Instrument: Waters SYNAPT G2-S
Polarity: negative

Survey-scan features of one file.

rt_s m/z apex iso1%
54 456.808 1.2e3 -
59 310.968 2.1e4 6
59 389.032 1.3e4 15
59 419.962 6.7e3 18
59 435.957 5.8e3 35
59 430.917 5.1e3 -
59 452.899 2.5e3 -
59 363.880 2.5e3 -
59 420.998 2.3e3 -
59 341.899 2.2e3 -
59 348.924 2.1e3 -
59 342.905 1.6e3 -
59 364.887 1.4e3 -
59 518.961 1.3e3 -
63 405.027 3.1e4 13
63 332.950 1.2e4 -
63 188.986 4.5e3 -
63 411.014 2.7e3 -
63 213.001 1.3e3 -
63 199.941 1.0e3 -
63 228.940 9.6e2 -
66 295.093 4.5e3 16
66 128.035 3.0e3 -
66 387.018 2.7e3 -
66 347.946 2.3e3 -
66 442.005 2.0e3 -
66 371.022 1.5e3 -
66 354.932 1.4e3 -
66 408.999 1.3e3 -
66 327.033 1.0e3 -
66 145.062 9.8e2 -
71 227.997 4.9e4 11
71 189.040 6.4e3 -
71 302.051 3.3e3 -
71 342.043 3.3e3 -
71 222.992 3.2e3 -
71 240.051 3.2e3 -
71 148.040 2.6e3 -
71 365.134 1.7e3 -
71 426.010 1.3e3 -
71 320.063 1.1e3 -
74 260.023 6.1e4 10
74 282.005 1.7e4 -
74 147.030 7.8e3 -
74 197.068 2.9e3 18
74 418.109 2.5e3 -
74 117.019 2.2e3 -
74 401.953 1.6e3 -
74 297.978 1.4e3 -
74 180.067 1.4e3 -
74 257.078 9.9e2 -
79 263.023 8.0e3 14
79 204.981 5.0e3 -
79 192.981 3.5e3 -
82 188.986 3.8e3 -
82 328.044 2.6e3 22
82 203.019 1.6e3 -
82 161.045 1.2e3 -
87 243.992 3.6e4 10
87 324.072 1.2e4 15
87 188.002 3.6e3 -
87 232.028 3.3e3 -
87 164.035 3.0e3 -
87 442.005 1.5e3 -
87 522.085 1.1e3 -
91 182.046 1.6e4 9
91 138.056 7.9e3 -
91 180.052 7.2e3 -
91 373.038 4.3e3 -
91 144.066 3.5e3 -
91 243.050 1.2e3 -
91 108.045 1.2e3 -
91 395.020 9.9e2 -
94 215.103 8.8e3 -
94 142.999 2.5e3 -
94 332.981 1.5e3 -
99 258.008 7.1e3 10
99 219.077 3.9e3 -
99 137.036 3.3e3 -
99 205.035 1.8e3 -
99 359.055 1.3e3 -
99 383.118 1.3e3 -
99 382.099 1.2e3 -
102 283.068 8.1e3 -
102 310.115 5.5e3 21
102 133.051 1.1e3 -
107 295.093 3.8e4 25
107 197.045 2.0e4 -
107 165.042 1.8e4 -
107 226.036 6.6e3 -
107 149.046 5.2e3 -
107 402.012 4.8e3 -
107 340.067 3.8e3 -
107 164.035 3.1e3 -
107 147.066 3.0e3 -
107 263.023 2.9e3 -
110 227.997 9.8e4 8
110 243.992 1.1e4 -
110 246.008 3.1e3 -
110 245.114 2.7e3 -
110 220.065 1.8e3 -
110 289.057 1.4e3 -
110 257.067 1.1e3 -
110 277.083 1.0e3 -
110 426.011 9.8e2 -
115 274.003 1.9e4 -
115 357.082 1.8e4 18
115 278.070 1.7e4 -
115 137.025 1.6e4 -
115 148.040 1.2e4 -
115 131.036 6.4e3 -
115 387.000 4.5e3 -
115 232.976 4.2e3 -
115 249.008 3.5e3 -
115 379.064 3.5e3 -
115 393.139 3.3e3 -
115 101.025 3.0e3 -
115 277.002 2.9e3 -
115 180.029 2.1e3 -
115 260.023 1.8e3 -
115 351.130 1.8e3 -
115 143.035 1.4e3 -
115 355.065 1.4e3 -
115 391.125 1.2e3 -
119 242.013 4.2e5 -
119 324.072 9.7e4 -
119 279.099 2.7e4 14
119 162.056 1.7e4 -
119 233.013 1.1e4 -
119 339.068 8.2e3 -
119 100.004 8.1e3 -
119 343.067 7.1e3 -
119 147.032 4.6e3 -
119 354.082 4.2e3 -
119 329.086 2.3e3 -
119 365.050 1.9e3 -
119 125.024 1.9e3 -
119 343.103 1.5e3 -
119 277.038 1.4e3 -
119 399.092 1.4e3 -
119 143.071 1.3e3 -
119 165.018 1.3e3 -
119 335.041 1.2e3 -
122 194.046 1.1e5 15
122 218.997 6.4e4 -
122 261.007 4.3e4 -
122 150.056 3.8e4 -
122 375.130 3.1e4 -
122 246.992 2.5e4 -
122 415.124 1.5e4 -
122 284.126 1.4e4 -
122 230.013 1.3e4 11
122 227.104 9.0e3 -
122 258.992 7.8e3 -
122 162.023 7.7e3 -
122 267.098 7.3e3 -
122 315.072 6.6e3 -
122 151.040 6.1e3 -
122 327.072 5.7e3 -
122 145.050 4.4e3 -
122 211.061 4.1e3 -
122 292.086 3.1e3 -
122 209.044 2.5e3 -
122 187.061 1.9e3 -
122 189.077 1.8e3 -
122 413.108 1.7e3 -
122 146.025 1.4e3 -
122 557.260 1.3e3 -
127 188.987 1.1e6 -
127 109.030 1.4e5 -
127 305.033 4.7e4 -
127 303.018 2.6e4 -
127 230.997 1.9e4 -
127 144.046 1.7e4 -
127 157.051 1.3e4 -
127 285.145 1.0e4 -
127 187.007 5.0e3 -
127 179.034 4.5e3 -
127 379.161 4.1e3 -
127 137.061 3.9e3 -
127 415.160 3.8e3 -
127 301.081 3.2e3 -
127 225.076 1.4e3 -
127 337.151 1.3e3 -
127 421.171 1.2e3 -
127 447.185 1.2e3 -
131 210.041 4.0e5 -
131 121.030 6.1e4 -
131 247.028 2.3e4 -
131 273.007 1.3e4 -
131 287.023 1.2e4 -
131 359.135 9.1e3 21
131 333.119 5.2e3 -
131 108.022 4.8e3 -
131 163.040 3.5e3 -
131 363.165 3.4e3 -
131 405.176 3.1e3 -
131 341.088 2.8e3 -
131 417.175 2.7e3 23
131 419.155 1.9e3 -
131 404.164 1.1e3 -
136 172.991 7.0e5 -
136 369.028 2.9e4 -
136 369.082 1.7e4 -
136 153.019 7.1e3 -
136 259.119 2.7e3 -
136 388.106 2.2e3 -
136 357.119 2.1e3 -
136 445.207 2.1e3 -
136 304.086 1.5e3 -
139 203.002 2.7e5 -
139 383.098 9.1e4 16
139 159.066 5.8e4 -
139 245.012 5.1e4 -
139 371.098 4.0e4 16
139 275.023 3.0e4 -
139 407.119 2.8e4 -
139 377.145 1.6e4 16
139 123.045 1.5e4 -
139 181.050 1.5e4 -
139 393.080 7.6e3 -
139 361.150 7.5e3 26
139 288.052 5.6e3 -
139 399.127 4.2e3 -
139 195.066 2.5e3 -
139 135.045 2.1e3 -
139 320.116 2.1e3 -
139 249.098 1.9e3 -
139 409.153 1.9e3 -
139 321.118 1.3e3 -
144 178.051 2.0e6 -
144 263.103 1.5e6 -
144 212.002 1.5e6 7
144 145.062 3.7e5 5
144 338.087 6.4e4 -
144 333.046 6.0e4 -
144 127.051 3.1e4 -
144 383.043 2.9e4 -
144 132.046 2.0e4 -
144 405.212 9.7e3 -
144 128.035 8.5e3 -
144 403.161 5.0e3 -
144 160.040 4.6e3 -
144 361.113 3.3e3 -
144 401.144 3.1e3 -
144 397.113 3.0e3 -
144 306.101 2.6e3 -
144 142.999 1.4e3 -
147 287.023 3.0e6 10
147 241.119 7.5e5 10
147 207.066 1.9e5 -
147 163.076 7.0e4 -
147 401.181 1.2e4 22
147 171.066 9.0e3 -
147 309.106 5.0e3 -
147 197.129 3.6e3 -
151 242.013 1.9e4 -
151 107.050 1.9e4 -
151 371.134 6.0e3 -
151 429.212 4.3e3 -
151 363.166 4.1e3 -
151 199.098 3.7e3 -
151 206.082 2.8e3 -
151 335.134 2.3e3 -
151 307.140 2.0e3 -
151 197.082 1.6e3 -
151 347.134 1.6e3 -
151 171.102 1.2e3 -
156 367.103 2.0e4 -
156 193.035 1.1e4 -
156 455.154 6.4e3 -
156 215.092 6.1e3 12
156 395.095 4.4e3 -
156 237.074 2.8e3 -
156 299.077 2.6e3 -
156 301.082 2.3e3 -
156 343.139 1.5e3 -
156 389.085 1.4e3 -
156 447.222 1.3e3 -
156 246.038 1.3e3 -
156 393.176 1.2e3 -
159 201.113 3.1e4 -
159 193.048 9.5e3 -
159 172.098 7.5e3 -
159 155.108 2.3e3 -
159 413.144 1.6e3 -
159 229.144 1.5e3 -
159 227.129 1.4e3 -
159 225.113 1.3e3 -
159 245.140 9.6e2 -
164 203.002 4.9e5 -
164 157.087 9.0e3 -
164 345.155 8.2e3 -
164 419.191 4.3e3 -
164 349.150 3.8e3 -
164 192.067 2.0e3 -
164 213.077 1.7e3 -
164 308.117 1.3e3 -
164 469.170 1.1e3 -
168 372.111 6.0e4 21
168 385.111 2.9e3 -
168 209.082 2.5e3 -
172 187.008 6.0e6 10
172 107.051 5.1e5 5
172 397.004 3.3e5 -
172 350.088 1.5e4 -
172 113.025 1.4e4 -
172 173.082 2.5e3 -
176 557.260 3.5e3 -
176 316.966 1.9e3 -
179 489.140 5.8e3 -
179 159.103 2.2e3 -
179 384.075 1.5e3 -
179 427.122 1.4e3 -
179 343.139 1.3e3 -
179 457.171 1.1e3 -
184 255.135 3.0e5 -
184 145.062 6.5e4 -
184 375.129 2.9e4 19
184 368.081 1.1e4 20
184 397.111 1.0e4 -
184 361.150 7.6e3 -
184 403.197 7.1e3 -
184 401.143 3.7e3 -
184 163.040 3.0e3 -
184 427.196 2.3e3 30
184 221.080 2.0e3 -
184 165.056 1.5e3 -
184 405.176 1.5e3 -
184 185.119 9.9e2 -
188 185.082 1.1e5 -
188 207.064 5.4e4 -
188 345.155 6.9e3 -
188 401.182 4.3e3 -
188 445.171 2.7e3 -
188 237.075 2.6e3 -
188 171.103 2.2e3 -
188 319.140 2.0e3 -
188 443.156 1.3e3 -
188 287.023 1.2e3 -
192 372.112 2.2e4 -
192 239.090 4.1e3 -
192 178.051 2.4e3 -
192 397.151 2.3e3 -
192 241.109 2.1e3 -
192 263.104 1.9e3 -
192 263.090 1.1e3 -
192 146.961 9.6e2 -
196 321.155 1.4e5 -
196 307.140 7.1e4 -
196 389.143 1.3e4 -
196 267.135 8.6e3 17
196 429.137 2.3e3 -
196 425.181 1.4e3 -
196 193.051 1.4e3 -
196 201.113 1.1e3 -
201 439.161 5.2e4 20
201 363.166 2.0e4 -
201 461.142 5.9e3 -
201 383.134 3.1e3 -
201 285.134 1.5e3 -
201 269.102 1.1e3 -
204 477.177 3.6e3 -
204 449.202 1.2e3 -
208 255.135 1.3e4 -
208 273.044 9.4e3 -
208 212.003 8.1e3 8
208 253.108 3.8e3 -
208 453.177 3.3e3 -
208 393.066 3.1e3 -
212 197.082 6.2e4 -
212 219.064 5.1e4 -
212 248.096 3.2e4 -
212 153.092 1.8e4 -
212 141.093 4.3e3 -
212 385.187 3.9e3 -
212 385.150 3.9e3 -
212 185.082 2.0e3 -
212 179.072 1.6e3 -
216 387.202 3.5e4 19
216 455.189 5.1e3 -
216 146.062 1.9e3 -
216 195.066 1.4e3 -
216 217.048 1.0e3 -
221 257.151 6.8e4 -
221 207.064 6.4e3 -
221 243.124 6.3e3 -
221 265.106 2.7e3 -
221 127.051 1.1e3 -
224 381.118 1.8e4 -
224 399.165 2.9e3 20
224 447.223 2.6e3 25
224 405.176 1.2e3 -
229 459.149 5.1e4 -
229 481.131 2.0e4 -
229 144.045 1.4e4 -
229 283.118 5.6e3 -
229 335.134 4.0e3 -
229 445.180 2.8e3 -
229 394.096 2.5e3 -
